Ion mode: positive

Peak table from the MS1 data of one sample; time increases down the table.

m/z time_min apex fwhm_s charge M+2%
100.513 11.89 3.6e1 21 - -
113.020 11.89 1.7e1 11 - -
158.004 11.90 2.7e1 7 - -
110.023 11.91 3.0e1 57 - -
115.971 11.91 2.1e1 13 - -
465.235 11.91 1.7e1 4 - -
141.963 11.92 4.4e1 4 - -
529.220 11.93 6.8e1 15 1 -
939.427 11.93 1.4e1 6 - -
253.036 11.94 2.0e1 5 - -
433.213 11.95 5.3e1 10 - -
563.157 11.95 1.7e1 5 - -
130.972 11.96 1.6e1 8 - -
143.962 11.97 2.4e1 3 - -
434.215 11.97 1.6e1 7 - -
522.252 11.98 2.5e1 5 - -
113.969 11.99 3.2e1 23 - -
184.987 12.02 2.7e1 7 - -
182.960 12.03 1.9e1 6 - -
128.956 12.03 1.8e1 8 - -
356.134 12.05 1.9e1 6 - -
335.254 12.07 7.0e1 5 - -
401.270 12.07 3.6e1 7 - -
331.269 12.08 1.6e1 4 - -
143.962 12.09 2.7e1 8 - -
184.985 12.10 2.6e1 7 - -
597.263 12.11 6.1e1 6 - -
337.261 12.11 2.4e1 4 - -
380.313 12.12 2.3e1 4 - -
619.250 12.13 2.6e1 8 - -
182.958 12.13 2.5e1 4 - -
262.143 12.13 1.4e1 3 - -
436.263 12.17 4.2e1 6 - -
598.253 12.18 3.8e1 6 - -
297.130 12.18 2.0e1 3 - -
112.522 12.20 2.5e1 17 - -
620.238 12.20 2.0e1 4 - -
158.962 12.21 4.4e1 4 - -
184.981 12.21 2.9e1 4 - -
161.092 12.21 1.4e1 5 - -
